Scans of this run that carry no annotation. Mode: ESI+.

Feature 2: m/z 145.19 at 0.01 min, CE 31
mz[85.14]=100; mz[86.14]=6; mz[99.17]=4; mz[103.13]=5; mz[127.08]=48

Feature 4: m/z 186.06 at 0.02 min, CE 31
mz[77.08]=6; mz[95.10]=8; mz[104.16]=8; mz[110.10]=36; mz[111.19]=5; mz[120.10]=11; mz[123.14]=9; mz[138.38]=4; mz[139.16]=8; mz[140.26]=6; mz[143.01]=16; mz[149.10]=5; mz[151.18]=6; mz[157.10]=11; mz[167.10]=43; mz[168.23]=28; mz[169.09]=38; mz[170.00]=100

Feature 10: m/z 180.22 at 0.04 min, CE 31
mz[133.08]=70; mz[134.15]=100; mz[135.09]=20; mz[138.16]=15; mz[151.09]=6; mz[152.15]=13; mz[161.24]=11; mz[162.03]=35; mz[163.16]=90

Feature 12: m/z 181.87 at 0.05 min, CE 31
mz[133.18]=49; mz[134.16]=100; mz[135.14]=42; mz[136.15]=7; mz[138.25]=11; mz[154.11]=7; mz[163.13]=13; mz[164.04]=22

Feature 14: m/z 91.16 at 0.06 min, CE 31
mz[73.12]=100

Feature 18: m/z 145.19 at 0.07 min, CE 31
mz[85.15]=100; mz[86.15]=6; mz[103.17]=5; mz[127.17]=45

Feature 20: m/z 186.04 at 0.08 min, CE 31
mz[77.17]=7; mz[95.08]=9; mz[104.16]=10; mz[110.06]=30; mz[120.11]=12; mz[123.15]=8; mz[139.16]=9; mz[140.11]=5; mz[142.98]=20; mz[149.21]=5; mz[151.25]=6; mz[157.00]=10; mz[158.21]=5; mz[167.09]=52; mz[168.26]=31; mz[169.07]=41; mz[170.01]=100

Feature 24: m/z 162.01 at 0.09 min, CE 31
mz[73.09]=5; mz[87.21]=15; mz[97.14]=5; mz[101.25]=6; mz[105.19]=10; mz[112.86]=6; mz[115.24]=9; mz[116.09]=10; mz[117.11]=18; mz[118.07]=7; mz[119.02]=32; mz[121.17]=9; mz[125.11]=7; mz[129.12]=4; mz[130.06]=11; mz[131.17]=5; mz[132.01]=24; mz[133.08]=10; mz[134.22]=9; mz[135.25]=7; mz[143.02]=37; mz[143.99]=100; mz[145.05]=42; mz[146.01]=12

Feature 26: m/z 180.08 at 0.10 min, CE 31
mz[105.22]=5; mz[132.11]=7; mz[133.14]=48; mz[134.14]=62; mz[135.15]=16; mz[138.14]=16; mz[145.10]=5; mz[151.09]=10; mz[152.15]=16; mz[161.00]=13; mz[162.06]=41; mz[163.07]=100; mz[164.16]=4; mz[165.17]=4

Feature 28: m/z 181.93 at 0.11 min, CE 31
mz[133.13]=48; mz[134.12]=100; mz[135.12]=37; mz[136.21]=7; mz[138.15]=11; mz[154.21]=6; mz[163.20]=12; mz[164.03]=26

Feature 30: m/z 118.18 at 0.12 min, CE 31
mz[58.02]=6; mz[59.11]=5; mz[71.16]=5; mz[72.14]=100; mz[75.11]=7; mz[76.07]=4; mz[90.19]=11; mz[99.12]=8; mz[100.09]=42; mz[101.06]=20; mz[118.17]=10

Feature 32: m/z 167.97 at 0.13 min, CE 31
mz[95.13]=5; mz[105.01]=6; mz[107.21]=9; mz[109.24]=6; mz[111.16]=5; mz[121.15]=41; mz[122.10]=22; mz[123.13]=17; mz[125.18]=14; mz[126.09]=7; mz[131.16]=4; mz[139.12]=41; mz[140.19]=28; mz[149.06]=57; mz[150.00]=100; mz[151.07]=43

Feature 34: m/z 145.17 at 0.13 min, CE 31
mz[85.13]=100; mz[86.12]=6; mz[103.12]=5; mz[127.05]=50

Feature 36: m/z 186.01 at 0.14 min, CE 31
mz[77.09]=6; mz[95.11]=8; mz[104.14]=9; mz[110.17]=30; mz[111.21]=6; mz[120.12]=12; mz[123.21]=7; mz[139.10]=12; mz[140.13]=4; mz[142.93]=18; mz[149.10]=4; mz[151.17]=7; mz[157.11]=12; mz[167.09]=45; mz[168.22]=28; mz[169.08]=35; mz[170.11]=100

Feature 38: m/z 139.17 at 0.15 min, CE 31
mz[81.13]=4; mz[83.12]=7; mz[95.23]=7; mz[121.13]=100

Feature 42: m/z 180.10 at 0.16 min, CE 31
mz[105.20]=4; mz[132.14]=6; mz[133.15]=56; mz[134.14]=72; mz[135.12]=19; mz[137.21]=5; mz[138.27]=19; mz[145.03]=5; mz[151.04]=11; mz[152.13]=18; mz[160.97]=11; mz[162.01]=38; mz[163.11]=100; mz[164.21]=5

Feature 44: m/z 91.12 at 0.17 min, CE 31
mz[72.08]=5; mz[73.17]=100

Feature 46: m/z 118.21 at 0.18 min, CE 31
mz[58.12]=7; mz[59.26]=8; mz[72.13]=100; mz[73.19]=5; mz[75.08]=8; mz[90.17]=12; mz[99.07]=7; mz[100.09]=54; mz[101.11]=22; mz[118.18]=13

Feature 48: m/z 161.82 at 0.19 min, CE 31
mz[73.10]=5; mz[87.14]=19; mz[97.18]=4; mz[113.01]=5; mz[115.14]=10; mz[116.18]=7; mz[117.09]=16; mz[118.32]=6; mz[119.06]=13; mz[125.11]=6; mz[128.96]=7; mz[130.03]=6; mz[131.91]=16; mz[133.18]=10; mz[134.11]=15; mz[143.05]=43; mz[143.97]=100; mz[145.03]=24; mz[145.92]=5

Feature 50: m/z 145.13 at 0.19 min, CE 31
mz[85.14]=100; mz[86.13]=6; mz[103.22]=5; mz[127.08]=46

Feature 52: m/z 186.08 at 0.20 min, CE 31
mz[77.14]=5; mz[95.04]=9; mz[104.01]=10; mz[110.12]=29; mz[111.21]=4; mz[120.08]=12; mz[123.17]=8; mz[125.12]=4; mz[139.20]=10; mz[140.11]=5; mz[141.10]=4; mz[142.91]=18; mz[151.19]=7; mz[157.12]=10; mz[167.08]=42; mz[168.19]=25; mz[169.08]=50; mz[170.10]=100

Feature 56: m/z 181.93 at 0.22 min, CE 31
mz[133.17]=42; mz[134.13]=100; mz[135.13]=42; mz[136.19]=6; mz[138.24]=10; mz[154.05]=7; mz[163.26]=15; mz[164.04]=23; mz[165.08]=4

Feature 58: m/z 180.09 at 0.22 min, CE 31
mz[133.11]=51; mz[134.16]=68; mz[135.11]=20; mz[138.20]=14; mz[145.05]=6; mz[151.11]=10; mz[152.09]=16; mz[161.09]=11; mz[162.11]=42; mz[163.11]=100

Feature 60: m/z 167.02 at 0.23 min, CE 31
mz[95.23]=6; mz[105.12]=16; mz[107.18]=23; mz[109.16]=9; mz[120.18]=53; mz[121.11]=100; mz[122.34]=9; mz[123.16]=20; mz[124.13]=12; mz[125.15]=10; mz[126.25]=5; mz[130.26]=6; mz[131.23]=5; mz[135.07]=9; mz[136.06]=5; mz[137.29]=5; mz[138.14]=26; mz[139.15]=47; mz[140.16]=6; mz[148.02]=29; mz[149.09]=100; mz[150.14]=13

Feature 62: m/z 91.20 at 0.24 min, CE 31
mz[73.16]=100

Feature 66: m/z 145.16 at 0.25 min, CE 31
mz[85.12]=100; mz[86.13]=6; mz[103.21]=5; mz[127.07]=47

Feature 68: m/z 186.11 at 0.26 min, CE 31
mz[77.14]=6; mz[95.14]=10; mz[104.12]=9; mz[110.13]=35; mz[120.02]=11; mz[123.16]=10; mz[138.21]=5; mz[139.16]=8; mz[140.17]=6; mz[143.04]=15; mz[144.05]=4; mz[149.19]=5; mz[151.17]=7; mz[157.13]=12; mz[158.17]=5; mz[167.07]=41; mz[168.27]=34; mz[169.06]=44; mz[170.00]=100

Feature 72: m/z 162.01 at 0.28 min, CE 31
mz[73.12]=4; mz[87.17]=16; mz[101.09]=5; mz[105.24]=11; mz[115.13]=9; mz[116.17]=9; mz[117.14]=21; mz[118.15]=4; mz[119.05]=25; mz[121.18]=9; mz[125.18]=7; mz[129.16]=4; mz[130.00]=8; mz[131.07]=7; mz[132.05]=18; mz[133.14]=16; mz[134.09]=10; mz[135.13]=8; mz[143.05]=38; mz[143.99]=100; mz[145.05]=45; mz[146.05]=10

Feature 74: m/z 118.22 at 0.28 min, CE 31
mz[58.10]=5; mz[59.18]=5; mz[71.26]=4; mz[72.12]=100; mz[75.12]=8; mz[76.06]=5; mz[86.19]=5; mz[90.13]=9; mz[99.08]=4; mz[100.09]=44; mz[101.12]=20; mz[118.10]=10

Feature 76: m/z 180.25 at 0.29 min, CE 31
mz[132.20]=5; mz[133.11]=62; mz[134.12]=100; mz[135.12]=24; mz[138.26]=15; mz[151.04]=4; mz[152.06]=12; mz[153.08]=4; mz[161.28]=11; mz[162.04]=37; mz[163.13]=100

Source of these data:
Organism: Rattus norvegicus
Instrument: Thermo Q Exactive Orbitrap
Study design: Study of cerebral metabolite pools in rat brain after acute cocaine injection and after withdrawal following repeated cocaine, compared with controls.
Method: positive mode, reversed phase C18-PFP
Material: brain tissue
Sample: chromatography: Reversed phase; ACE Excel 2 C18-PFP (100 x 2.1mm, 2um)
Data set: Cocaine administration and withdrawal
Accession: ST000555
